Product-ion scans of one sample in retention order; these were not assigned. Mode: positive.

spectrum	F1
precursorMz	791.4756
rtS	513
104.0752   43
146.9553   102
184.0510   1000
338.3308   74
515.2588   220
516.2675   58
517.2731   174
518.2758   57
607.5027   41
731.5015   270
732.5056   113
772.5733   134
773.5842   63
787.5743   69
788.5723   169
788.6541   43
789.5238   127
789.5796   91
791.4744   965
//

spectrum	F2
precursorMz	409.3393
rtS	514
81.0344   299
83.0498   365
95.0520   220
109.0704   275
143.0592   244
157.0776   530
159.0908   227
171.0948   336
173.1096   240
183.0950   439
185.1083   231
197.1117   337
199.1264   412
211.1299   1000
213.1452   276
223.1306   222
225.1453   395
251.1633   354
252.1728   325
253.1797   662
307.2282   228
391.3262   291
//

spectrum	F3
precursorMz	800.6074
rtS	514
104.0749   161
132.0737   36
133.0752   17
184.0514   389
185.0544   39
325.2025   17
797.6361   27
798.5554   21
800.6068   1000
//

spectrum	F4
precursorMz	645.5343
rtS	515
95.0530   76
262.2364   275
264.2533   810
265.2568   123
280.2481   452
281.2546   99
325.2049   84
357.1927   97
499.4681   179
500.4790   511
501.4806   155
502.4945   875
503.5007   352
517.4802   143
518.4873   386
519.5003   89
520.5056   1000
521.5120   448
522.5217   734
523.5222   175
642.5312   134
643.4300   377
//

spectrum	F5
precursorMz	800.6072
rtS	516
104.0743   158
132.0730   126
133.0753   21
184.0513   335
185.0559   54
186.0553   18
797.5385   20
797.6226   36
798.5409   17
798.6384   22
800.6085   1000
//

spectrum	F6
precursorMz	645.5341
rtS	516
121.0731   92
256.2456   64
262.2354   226
264.2541   761
265.2565   154
280.2495   399
281.2509   65
341.1965   70
499.4656   97
500.4796   366
502.4965   978
503.4975   377
504.5023   79
517.4803   82
518.4877   387
519.4930   124
520.5057   1000
521.5090   334
522.5198   618
523.5206   156
642.5291   115
643.4325   361
//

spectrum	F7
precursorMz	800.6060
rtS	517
104.0750   245
124.9713   15
132.0734   88
178.0849   24
184.0515   356
185.0540   23
797.6353   19
798.5980   18
798.6374   21
800.6075   1000
//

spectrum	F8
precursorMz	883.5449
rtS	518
104.0753   41
184.0509   75
207.9788   31
321.3055   28
368.0368   20
433.3261   36
482.3569   39
510.3873   55
513.2936   24
518.4940   52
520.5049   21
609.2695   17
631.3333   98
632.3343   23
655.3353   21
683.5910   17
701.6086   64
702.6066   25
823.5330   29
869.6296   17
870.6295   18
883.5426   1000
//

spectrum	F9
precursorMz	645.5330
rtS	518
95.0517   98
121.0717   76
135.0903   78
262.2376   406
264.2535   764
265.2576   168
280.2499   382
281.2544   99
357.1955   83
500.4773   447
501.4836   121
502.4955   1000
503.5009   433
517.4731   78
518.4899   457
519.4941   158
520.5056   911
521.5073   277
522.5219   599
523.5229   132
642.5411   137
643.4345   536
//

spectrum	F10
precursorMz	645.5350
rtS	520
262.2376   230
263.2385   86
264.2532   786
265.2575   115
280.2487   396
281.2477   87
327.2180   81
343.2157   77
500.4786   445
501.4822   185
502.4948   1000
503.5011   364
517.4747   76
518.4885   457
519.4979   133
520.5062   959
521.5094   428
522.5190   551
523.5249   161
642.5427   103
643.4340   524
643.5320   77
//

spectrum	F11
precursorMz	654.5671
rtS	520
84.9933   163
123.0874   24
237.2041   42
248.1826   54
257.2309   35
311.2125   36
328.1550   28
339.1787   44
339.2430   104
340.2457   27
341.2030   39
355.1787   103
356.1840   47
357.1887   28
398.3171   27
470.2402   38
491.2703   36
516.4776   43
534.4866   39
640.3761   45
652.5437   48
654.5666   1000
//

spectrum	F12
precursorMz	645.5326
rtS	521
262.2365   345
263.2411   91
264.2535   582
265.2570   143
280.2491   382
281.2507   114
327.2188   95
341.1992   69
357.1925   82
500.4831   374
501.4812   162
502.4939   798
503.4975   396
504.5053   77
518.4907   394
519.4930   128
520.5068   1000
521.5095   377
522.5199   567
523.5244   218
643.4344   393
643.5351   64
//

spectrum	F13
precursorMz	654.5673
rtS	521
84.9925   207
93.0370   31
119.0544   26
144.0740   67
149.1050   29
163.0858   29
193.0990   28
237.2013   32
239.2188   36
248.1876   45
257.2303   35
262.2373   65
328.1567   29
339.1829   69
339.2413   163
340.2457   65
355.1770   464
356.1854   146
398.3181   37
516.4733   42
534.4797   51
654.5669   1000
//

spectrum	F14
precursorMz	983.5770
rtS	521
184.0512   76
325.2005   33
327.2228   33
337.1997   29
341.3008   40
355.1797   46
371.1746   40
447.3231   31
560.3642   54
645.4576   30
646.4733   35
655.3352   47
731.3667   60
731.5035   30
732.3817   52
965.5905   30
966.6523   58
980.5903   62
980.7892   32
981.5723   51
981.6376   37
983.5793   1000
//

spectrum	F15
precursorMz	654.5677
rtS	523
84.9929   102
107.0532   26
149.0731   29
248.1821   33
257.2345   41
262.2389   48
299.1870   26
311.2069   37
337.1651   37
338.1742   27
339.1795   70
339.2440   147
340.2431   26
341.1972   31
349.1902   33
355.1781   240
356.1851   67
516.4810   29
534.4857   37
651.3973   32
652.4527   32
654.5668   1000
//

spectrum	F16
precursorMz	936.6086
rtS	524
119.0560   6
184.0543   5
283.0067   9
293.1975   5
311.2469   7
319.0892   6
325.2092   6
390.0238   5
518.4980   6
566.5477   10
767.4722   5
769.4827   6
793.4778   6
794.4948   10
798.5477   6
879.5851   9
933.5585   7
934.5310   7
934.6758   7
936.6075   1000
//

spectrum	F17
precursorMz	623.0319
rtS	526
269.9228   36
287.9333   38
289.9305   56
331.9429   105
351.9506   68
393.9623   185
413.9717   114
415.9651   105
455.9831   144
457.9771   50
475.9889   164
477.9851   322
540.0042   789
541.0070   96
558.0153   265
623.0320   1000
//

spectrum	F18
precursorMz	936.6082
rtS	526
104.0748   34
128.1185   27
184.0525   50
207.9792   33
283.0030   67
300.2794   28
341.2944   28
451.2431   30
473.2996   40
566.5496   133
621.4122   29
643.2329   34
679.5527   32
796.6272   30
798.5524   59
873.6599   35
879.5848   115
880.5840   55
932.6237   29
933.6210   55
934.6019   35
936.6046   1000
//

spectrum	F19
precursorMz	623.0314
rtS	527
269.9220   43
289.9291   63
331.9429   110
333.9375   43
351.9497   81
353.9468   45
373.9576   40
391.9674   39
393.9630   197
395.9576   38
413.9711   115
415.9672   136
455.9817   184
457.9798   58
475.9898   205
477.9850   348
478.9876   50
540.0042   907
541.0090   92
558.0146   316
623.0314   1000
//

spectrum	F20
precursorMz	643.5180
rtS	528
95.0521   89
109.0693   79
135.0898   67
262.2379   525
263.2403   135
264.2524   371
265.2549   107
280.2483   413
341.1990   71
500.4781   924
501.4804   294
502.4944   571
503.4967   192
518.4906   1000
519.4918   343
520.5063   621
521.5121   144
522.5202   199
640.5169   108
641.4133   136
641.5181   65
643.5189   99
//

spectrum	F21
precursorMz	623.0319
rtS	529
125.9626   43
269.9217   39
287.9350   37
289.9296   56
290.9143   42
331.9429   98
351.9506   74
353.9455   39
393.9627   199
413.9694   123
415.9655   144
455.9824   177
457.9795   54
475.9888   199
477.9853   355
478.9825   41
540.0035   905
541.0057   118
558.0142   290
559.0186   38
623.0312   1000
//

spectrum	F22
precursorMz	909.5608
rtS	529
132.0758   5
184.0511   11
207.9766   8
313.2619   7
653.3135   23
654.3060   6
659.3607   62
660.3700   19
727.5855   7
747.5026   15
748.5062   5
851.5580   8
852.5500   6
907.6548   5
909.5605   1000
//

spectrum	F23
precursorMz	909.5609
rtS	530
313.2625   9
653.3124   22
654.3193   8
659.3643   64
660.3649   21
661.3702   5
747.5037   10
748.5057   6
909.5607   1000
//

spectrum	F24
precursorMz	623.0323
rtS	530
331.9430   65
351.9515   49
393.9631   156
413.9700   85
415.9659   91
455.9822   146
457.9773   54
475.9872   146
477.9850   300
540.0038   753
541.0076   68
558.0147   226
623.0320   1000
//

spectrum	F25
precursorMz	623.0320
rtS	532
269.9211   38
287.9338   41
289.9287   68
290.9142   41
291.9250   42
331.9420   108
351.9508   61
353.9458   47
373.9549   41
393.9633   202
395.9594   43
413.9704   125
415.9650   123
455.9816   167
457.9780   64
475.9888   216
477.9852   326
478.9840   38
540.0040   926
541.0057   98
558.0148   276
623.0318   1000
//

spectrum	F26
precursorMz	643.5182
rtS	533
262.2377   622
263.2404   122
264.2531   189
280.2487   276
281.2531   68
334.2993   51
500.4798   961
501.4824   367
502.4933   203
503.5016   59
518.4897   1000
519.4930   356
520.5035   269
521.5048   51
522.5236   54
625.5057   49
640.5167   46
643.5171   54
//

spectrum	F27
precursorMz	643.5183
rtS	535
245.2103   41
262.2375   699
263.2405   144
280.2493   252
281.2533   54
334.2995   43
500.4789   1000
501.4830   392
502.4882   73
518.4901   989
519.4934   376
520.4989   89
625.5061   46
//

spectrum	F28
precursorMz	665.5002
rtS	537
129.9746   184
147.9871   823
329.1023   66
357.0970   84
389.1261   58
538.5178   135
540.4730   855
541.4750   331
542.4791   70
558.4850   970
559.4872   352
560.4935   63
665.4997   1000
//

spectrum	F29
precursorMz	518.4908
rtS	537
91.0210   73
95.0520   68
105.0369   56
109.0703   58
111.0866   41
119.0563   40
133.0725   50
256.2442   43
262.2377   146
263.2384   47
280.2492   476
281.2567   50
334.3001   110
500.4778   1000
501.4846   275
502.4912   109
515.3513   40
518.4922   314
//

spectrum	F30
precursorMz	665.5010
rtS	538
129.9739   155
147.9872   937
148.9914   43
538.5168   116
539.5188   40
540.4725   843
541.4759   313
542.4801   54
558.4832   1000
559.4875   392
560.4932   66
665.5001   985
//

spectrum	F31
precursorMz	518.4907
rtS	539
83.0508   64
95.0540   49
97.0686   67
109.0689   48
119.0540   87
133.0741   49
147.0896   48
245.2089   45
262.2381   342
263.1485   54
263.2337   45
280.2488   474
281.2539   121
334.3049   79
500.4792   1000
501.4815   421
502.4894   55
515.3424   67
518.4908   396
//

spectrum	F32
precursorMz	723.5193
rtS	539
84.9955   40
85.0645   36
95.0534   32
133.0770   50
147.0907   33
184.0517   447
196.0508   34
262.2361   79
335.1724   33
500.4799   177
501.4851   74
516.4659   30
518.4940   154
519.4954   70
585.5217   99
661.5075   45
689.4169   78
720.4799   157
720.5743   106
721.4889   118
721.5923   43
723.5168   1000
//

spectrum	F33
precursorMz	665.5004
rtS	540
129.9749   218
147.9874   1000
538.5209   76
540.4730   846
541.4759   349
542.4789   81
558.4839   881
559.4877   374
560.4920   80
665.5001   934
//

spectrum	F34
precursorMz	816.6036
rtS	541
86.0601   26
104.0750   158
132.0740   112
184.0513   634
185.0554   64
687.4715   45
798.5926   426
799.5999   177
800.5952   66
813.5598   28
813.6589   26
814.6223   74
816.6029   1000
//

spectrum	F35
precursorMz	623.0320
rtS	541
84.9928   41
165.1397   49
207.1541   68
262.2383   68
287.9345   40
289.9310   48
331.9426   97
333.9391   44
351.9493   73
353.9456   47
373.9561   37
393.9625   178
413.9702   112
415.9641   100
455.9820   143
457.9785   49
475.9894   185
477.9848   310
540.0035   823
541.0069   86
558.0140   251
623.0318   1000
//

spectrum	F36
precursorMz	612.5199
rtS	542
84.9931   187
95.0517   15
97.0683   17
109.0704   16
111.0862   16
121.0711   15
137.1068   13
144.0747   39
177.1407   65
193.1362   14
195.1530   87
239.2188   41
257.2305   36
295.1763   37
297.1924   259
298.1976   60
355.1789   68
356.1808   28
356.2680   18
610.4156   14
610.5052   101
612.5195   1000
//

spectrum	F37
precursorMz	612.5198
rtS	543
84.9932   223
95.0522   20
97.0672   21
109.0699   16
121.0721   13
125.0673   14
137.1048   13
144.0750   35
177.1410   66
193.1374   18
195.1535   72
239.2186   36
257.2312   44
275.2417   14
295.1776   18
297.1929   231
298.1960   52
355.1788   83
356.1796   24
356.2693   22
610.5037   68
612.5189   1000
//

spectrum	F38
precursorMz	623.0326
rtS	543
165.1399   49
207.1545   79
262.2363   50
289.9292   43
331.9426   87
351.9494   60
353.9451   39
393.9621   148
413.9702   103
415.9665   107
455.9830   124
457.9784   45
475.9891   174
477.9840   256
540.0035   771
541.0068   100
558.0148   250
559.0166   40
623.0321   1000
//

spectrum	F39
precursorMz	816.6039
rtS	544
104.0759   157
132.0736   87
146.9548   28
184.0511   432
185.0534   66
679.5695   18
687.4870   33
688.4775   19
757.5175   32
759.5360   33
760.5448   27
795.6000   23
798.5911   273
799.5954   180
800.6018   28
813.5458   20
814.6226   48
816.6036   1000
//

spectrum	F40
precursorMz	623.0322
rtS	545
84.9933   36
165.1394   66
207.1542   58
262.2374   42
287.9329   39
289.9303   54
331.9428   90
351.9496   64
393.9633   175
413.9715   108
415.9653   96
455.9816   145
457.9782   53
475.9883   191
477.9843   327
478.9814   39
540.0034   849
541.0081   88
558.0152   250
559.0189   41
623.0322   1000
//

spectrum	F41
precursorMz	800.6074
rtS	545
104.0750   182
132.0738   93
184.0513   402
185.0545   58
797.6316   34
798.6301   21
800.6073   1000
//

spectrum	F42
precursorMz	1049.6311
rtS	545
184.0480   16
286.2253   7
361.2677   7
500.4676   6
518.4913   19
519.4957   8
524.4753   10
525.4894   9
527.1556   7
579.3766   6
617.3446   9
643.2157   10
679.4777   7
687.4843   36
688.4819   25
738.5502   6
793.3896   22
821.4258   17
822.4191   6
887.5272   7
949.3297   7
1049.6302   1000
//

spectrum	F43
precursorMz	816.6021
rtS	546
104.0746   134
132.0732   73
146.9582   20
184.0516   344
185.0557   22
587.4239   25
635.5359   29
687.4780   35
688.4932   16
745.4940   37
757.5170   25
759.5344   57
760.5327   21
763.5105   16
795.6274   15
798.5947   323
799.5963   154
800.5989   45
813.5371   24
813.6241   20
814.6052   49
816.6016   1000
//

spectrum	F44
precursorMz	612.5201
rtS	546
83.0498   11
84.9933   181
95.0522   22
97.0679   21
111.0864   13
121.0705   10
123.0873   14
125.0678   12
135.0900   16
144.0755   32
177.1413   52
178.1440   12
195.1540   92
196.1560   13
239.2192   41
257.2321   35
275.2442   11
297.1926   239
298.1966   52
356.2691   19
610.5037   24
612.5196   1000
//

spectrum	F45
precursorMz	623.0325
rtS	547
84.9935   44
165.1398   62
189.1423   44
207.1548   83
289.9299   46
329.9462   38
331.9417   66
351.9509   68
357.1945   37
373.9561   37
393.9624   173
413.9701   112
415.9655   108
455.9827   159
457.9785   48
475.9894   177
477.9852   303
540.0040   748
541.0049   83
558.0152   262
623.0317   1000
//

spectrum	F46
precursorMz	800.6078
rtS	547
104.0751   157
132.0735   83
184.0512   479
185.0543   50
797.6309   43
800.6074   1000
//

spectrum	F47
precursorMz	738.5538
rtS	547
95.0520   78
109.0701   95
123.0882   80
184.0506   145
243.1928   296
260.2219   1000
261.2240   147
278.2329   249
280.2491   623
281.2520   157
376.3116   396
377.3176   98
394.3219   219
494.4679   119
510.4641   147
522.4639   369
523.4691   123
540.4747   360
541.4790   155
558.4847   409
559.4903   256
720.5429   78
//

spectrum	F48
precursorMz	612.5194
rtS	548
84.9931   179
95.0526   16
97.0676   24
109.0695   14
111.0857   16
121.0724   15
144.0752   27
171.0410   10
177.1410   72
178.1453   11
195.1530   86
196.1565   12
239.2193   32
257.2308   36
258.2349   10
297.1933   249
298.1965   48
356.2681   19
610.5068   16
612.5197   1000
//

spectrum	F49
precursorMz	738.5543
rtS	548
109.0695   82
184.0516   109
231.1934   97
243.1938   370
260.2216   1000
261.2249   223
278.2337   239
280.2494   577
281.2526   117
362.2948   86
376.3117   333
377.3149   95
394.3237   225
494.4679   106
510.4633   159
522.4636   302
523.4677   138
540.4734   334
541.4799   169
558.4866   397
559.4885   188
720.5408   116
//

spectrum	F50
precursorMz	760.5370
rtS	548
184.0510   45
346.2609   16
598.4823   20
599.4854   9
757.5250   5
757.5798   6
758.5450   8
758.5932   6
760.5367   1000
//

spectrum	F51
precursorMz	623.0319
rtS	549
84.9935   43
165.1395   64
189.1419   37
207.1549   83
289.9305   43
331.9425   75
351.9505   55
353.9458   44
393.9627   186
413.9687   114
415.9666   105
455.9826   155
457.9788   47
475.9895   175
477.9844   280
540.0036   796
541.0078   79
558.0148   270
623.0317   1000
//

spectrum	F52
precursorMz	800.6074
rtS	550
104.0750   213
132.0735   102
184.0513   786
185.0544   97
797.6281   51
800.6086   1000
//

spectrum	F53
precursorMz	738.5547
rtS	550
146.9552   167
184.0511   606
243.1935   359
260.2226   1000
261.2249   200
278.2334   215
280.2503   617
281.2550   167
361.2620   286
376.3099   284
377.3132   178
394.3235   185
510.4634   220
522.4628   298
523.4662   216
540.4758   328
558.4861   423
559.4905   207
613.5517   229
679.4677   307
680.4709   216
681.4787   197
//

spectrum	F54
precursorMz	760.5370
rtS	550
97.0671   24
146.9569   17
147.0924   17
147.9885   21
175.1265   25
184.0511   335
185.0548   29
213.9147   17
231.9277   22
338.3317   17
339.2776   20
367.3106   29
377.3016   18
392.2882   35
447.2778   35
456.3974   21
485.2027   18
507.1672   26
598.4795   27
757.5604   39
758.5796   80
760.5381   1000
//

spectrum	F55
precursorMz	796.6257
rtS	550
104.0750   60
184.0511   1000
185.0541   55
796.6243   80
//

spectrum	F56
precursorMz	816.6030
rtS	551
86.0613   46
104.0746   125
132.0731   107
146.9556   79
184.0514   488
185.0524   28
613.5574   38
633.5216   21
635.5356   49
636.5413   38
687.4901   33
757.5139   26
758.5270   22
759.5340   225
760.5364   111
763.5053   22
798.5921   320
799.5961   167
800.6033   78
813.5511   21
814.5866   129
816.6024   1000
//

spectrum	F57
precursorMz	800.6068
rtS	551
104.0753   206
132.0742   115
184.0511   990
185.0549   128
797.6304   68
800.6071   1000
//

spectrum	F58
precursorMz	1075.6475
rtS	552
184.0498   10
313.2614   11
314.2640   7
320.1800   5
518.4846   5
550.4838   8
575.3916   5
687.4793   7
738.5334   6
820.4124   8
821.4116   17
822.4242   13
909.5062   6
911.5726   28
912.5850   14
913.5608   5
1071.7096   6
1073.7196   5
1075.6459   1000
//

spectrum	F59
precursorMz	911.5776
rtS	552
104.0748   81
132.0738   18
184.0497   55
304.0796   20
419.2484   32
423.2181   39
510.3924   38
515.2548   65
516.2618   22
655.3250   29
656.3454   26
659.3643   85
660.3696   20
687.4839   25
745.4866   28
746.4910   22
749.5366   18
908.7810   17
909.5189   49
909.6181   27
909.8408   18
911.5763   1000
//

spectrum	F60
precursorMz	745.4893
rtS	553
184.0511   893
185.0562   46
428.3665   78
489.2401   75
497.3044   160
687.4870   38
745.4897   1000
//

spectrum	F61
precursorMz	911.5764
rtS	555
104.0755   6
313.2628   9
314.2657   6
497.3015   5
515.2573   8
655.3359   20
656.3362   10
659.3608   54
660.3683   21
749.5198   12
911.5767   1000
//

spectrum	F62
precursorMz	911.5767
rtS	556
104.0744   6
184.0508   5
313.2611   7
314.2660   6
515.2573   8
518.3431   6
655.3325   30
656.3356   11
659.3638   74
660.3625   24
749.5188   11
750.5235   6
911.5760   1000
//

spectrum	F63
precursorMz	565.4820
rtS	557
95.0509   103
109.0707   59
147.0890   42
217.1759   105
235.1875   60
239.2184   56
264.2529   61
282.2633   241
283.2658   53
299.2869   78
309.2315   161
310.2327   44
310.2979   245
311.3044   56
313.2617   1000
314.2658   290
327.3263   69
545.3824   48
547.4685   54
562.3690   43
563.4034   44
563.4355   44
//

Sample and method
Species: Sarcophyton glaucum
Mass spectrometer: maXis
Strain: S. glaucum clade D
Method: C18 reverse phase, ESI positive, maXis
Setting: Siaies Tunnel
Latitude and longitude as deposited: 7.31 N, 134.23 E
Extract: dichloromethane-methanol (1:1)
Material: soft coral crude extract
Project: Sarcophyton coral samples from Palau
MassIVE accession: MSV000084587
